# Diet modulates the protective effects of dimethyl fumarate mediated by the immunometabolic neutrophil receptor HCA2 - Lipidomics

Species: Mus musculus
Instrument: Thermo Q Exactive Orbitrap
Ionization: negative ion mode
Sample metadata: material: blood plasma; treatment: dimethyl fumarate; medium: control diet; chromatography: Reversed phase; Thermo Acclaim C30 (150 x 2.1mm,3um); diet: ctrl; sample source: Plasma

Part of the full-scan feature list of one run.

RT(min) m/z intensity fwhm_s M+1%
5.00 1009.204 1.9e5 12 38
5.00 849.268 1.7e5 12 36
5.00 648.425 1.7e5 9 -
5.00 799.224 1.6e5 11 -
5.00 663.250 1.5e5 9 -
5.00 293.176 1.5e5 9 -
5.00 968.264 1.4e5 11 -
5.00 344.998 1.2e5 11 -
5.00 588.404 1.2e5 11 -
5.00 731.237 1.1e5 11 -
5.00 686.257 9.9e4 11 -
5.00 985.243 9.5e4 11 -
5.00 754.243 7.9e4 11 -
5.00 1023.221 6.7e4 14 -
5.00 729.225 5.4e4 11 -
5.03 523.263 6.3e5 11 35
5.03 931.617 5.2e5 7 81
5.03 1157.561 4.5e5 7 85
5.03 491.320 4.1e5 11 34
5.03 873.230 3.8e5 11 43
5.03 611.235 2.0e5 9 -
5.03 595.262 2.0e5 11 -
5.03 1293.537 1.9e5 9 98
5.03 315.041 1.8e5 14 -
5.03 1361.525 1.7e5 7 -
5.03 727.226 1.6e5 11 -
5.03 781.281 1.6e5 11 -
5.03 679.223 1.4e5 12 -
5.03 815.199 1.4e5 11 -
5.03 526.264 1.2e5 7 -
5.03 591.250 1.2e5 12 -
5.03 955.233 1.1e5 11 -
5.03 459.327 1.1e5 14 -
5.03 917.259 1.0e5 12 -
5.03 887.245 9.1e4 12 -
5.03 863.201 9.0e4 9 -
5.03 795.213 8.0e4 12 -
5.03 1104.240 7.8e4 12 -
5.03 487.379 7.0e4 14 -
5.07 832.290 2.4e5 9 58
5.07 941.217 2.3e5 12 49
5.07 713.293 1.7e5 11 -
5.07 1077.193 1.3e5 11 -
5.07 842.557 1.1e5 14 -
5.07 819.258 1.0e5 12 -
5.07 751.270 9.6e4 11 -
5.07 781.471 9.2e4 6 -
5.07 999.176 8.7e4 11 -
5.10 593.479 2.4e5 15 43
5.10 621.438 7.3e4 14 -
5.10 985.605 6.9e4 14 -
5.13 551.359 2.3e5 9 -
5.13 778.530 1.6e5 8 61
5.13 573.341 1.0e5 9 -
5.13 460.331 4.0e4 7 -
5.15 752.515 2.3e5 9 47
5.15 577.375 1.0e5 9 30
5.20 862.607 2.3e5 8 52
5.20 911.570 5.3e4 6 68
5.20 615.946 3.7e4 32 -
5.22 978.597 4.1e5 9 50
5.22 1005.633 1.4e5 7 76
5.22 1029.595 6.2e4 9 -
5.22 937.582 6.0e4 9 -
5.22 724.875 5.3e4 32 -
5.22 550.352 5.3e4 10 -
5.22 564.937 5.0e4 32 -
5.22 983.588 4.7e4 7 -
5.22 578.870 4.3e4 30 -
5.22 646.858 3.5e4 30 -
5.22 768.900 3.5e4 17 -
5.22 580.399 3.5e4 16 -
5.26 722.505 1.2e5 9 73
5.26 1365.977 3.6e4 14 -
5.29 467.321 5.0e5 7 -
5.29 508.357 6.7e4 13 -
5.29 591.391 5.3e4 7 -
5.29 535.309 4.9e4 7 -
5.29 636.426 4.9e4 7 -
5.32 547.308 3.6e5 9 32
5.32 564.299 1.6e5 9 40
5.32 683.284 1.2e5 9 -
5.32 615.296 1.0e5 9 43
5.32 610.410 1.0e5 11 24
5.32 751.271 1.0e5 9 31
5.32 591.335 9.9e4 9 40
5.32 550.389 8.9e4 9 18
5.32 819.259 7.9e4 7 -
5.32 887.246 6.1e4 9 -
5.32 955.234 4.0e4 7 -
5.35 472.347 7.3e4 7 -
5.35 548.410 6.5e4 12 28
5.35 537.279 6.5e4 9 -
5.35 608.431 4.9e4 12 -
5.35 518.362 4.9e4 9 -
5.38 492.347 3.1e5 10 24
5.38 522.394 2.3e5 12 28
5.38 582.416 1.9e5 13 30
5.38 446.332 7.7e4 7 19
5.38 552.368 5.8e4 10 35
5.38 605.408 4.9e4 10 28
5.38 650.404 4.0e4 10 -
5.41 422.307 1.1e5 7 29
5.41 509.331 6.0e4 13 38
5.46 1125.692 3.5e4 9 76
5.48 463.323 5.5e4 8 27
5.48 480.311 4.5e4 9 -
5.48 698.480 3.8e4 9 45
5.51 494.363 3.0e5 9 29
5.51 864.626 5.8e4 9 55
5.57 427.323 6.5e4 11 31
5.62 650.443 4.8e4 9 -
5.66 522.373 6.2e4 8 -
5.66 816.542 4.2e4 8 -
5.69 605.406 5.1e5 11 48
5.69 923.507 2.2e5 15 -
5.69 556.380 2.1e5 8 -
5.69 851.629 1.8e5 11 -
5.69 818.558 1.6e5 25 50
5.72 830.523 3.9e5 9 36
5.72 821.498 3.5e5 9 50
5.72 848.534 2.0e5 9 -
5.72 898.511 1.4e5 6 -
5.72 459.327 8.7e4 27 -
5.72 867.561 5.9e4 15 -
5.72 461.306 5.9e4 17 -
5.75 940.482 5.9e5 9 52
5.75 1008.471 4.3e5 11 62
5.75 1076.457 2.7e5 9 60
5.75 842.557 7.7e4 23 -
5.80 383.190 6.5e5 7 -
5.80 315.042 2.9e5 11 -
5.80 588.431 1.9e5 17 -
5.80 441.089 1.9e5 14 39
5.80 794.480 1.8e5 11 -
5.80 998.445 1.1e5 11 -
5.80 844.571 8.8e4 14 -
5.80 342.000 8.6e4 14 -
5.80 632.925 7.7e4 23 -
5.84 590.447 4.7e5 13 34
5.84 650.440 3.7e5 8 -
5.84 293.176 3.0e5 9 -
5.84 325.184 3.0e5 13 -
5.84 351.252 2.5e5 6 -
5.84 520.911 2.5e5 11 -
5.84 588.898 2.5e5 15 -
5.84 590.420 2.4e5 8 -
5.84 1109.692 2.3e5 9 -
5.84 311.169 2.1e5 9 -
5.84 361.164 2.0e5 13 23
5.84 339.200 1.8e5 13 -
5.84 656.886 1.3e5 21 -
5.84 368.242 1.1e5 8 -
5.84 452.923 1.1e5 17 -
5.84 534.927 1.1e5 8 -
5.84 602.914 9.4e4 23 -
5.84 547.958 9.4e4 19 -
5.84 265.148 7.2e4 9 -
5.84 300.005 6.6e4 17 -
5.84 311.203 4.5e4 17 -
5.87 717.520 1.2e5 10 -
5.87 405.190 5.8e4 8 -
5.87 718.430 5.2e4 8 -
5.90 692.415 7.4e4 12 40
5.90 828.390 5.1e4 13 -
5.90 867.512 3.5e4 8 -
5.94 624.427 4.7e5 14 37
5.94 564.405 4.1e5 14 34
5.94 865.505 1.7e5 14 -
5.94 619.423 8.6e4 10 44
5.94 760.402 5.8e4 12 -
5.94 964.365 4.3e4 12 -
5.97 593.408 4.2e4 8 -
6.00 1442.784 1.0e5 10 102
6.04 1368.767 1.2e5 12 73
6.04 786.511 4.3e4 22 52
6.07 602.448 2.6e5 18 44
6.07 536.389 1.2e5 11 35
6.07 490.358 5.9e4 8 38
6.09 655.424 1.1e5 10 42
6.09 640.370 5.3e4 9 46
6.09 572.437 4.0e4 12 -
6.11 560.437 3.7e5 9 33
6.11 866.558 7.2e4 20 -
6.11 591.450 5.6e4 9 -
6.15 842.558 1.1e5 18 55
6.20 780.547 1.6e5 9 57
6.20 841.505 1.1e5 9 58
6.22 605.408 6.4e4 14 36
6.22 700.913 3.6e4 66 -
6.22 1223.764 3.6e4 10 72
6.24 601.374 2.6e5 8 52
6.24 855.505 1.4e5 8 42
6.24 647.380 1.2e5 8 32
6.24 669.361 7.0e4 10 61
6.24 805.337 6.7e4 8 39
6.24 715.367 5.8e4 8 44
6.24 873.325 5.6e4 10 -
6.24 737.348 5.3e4 8 -
6.24 941.312 5.0e4 10 -
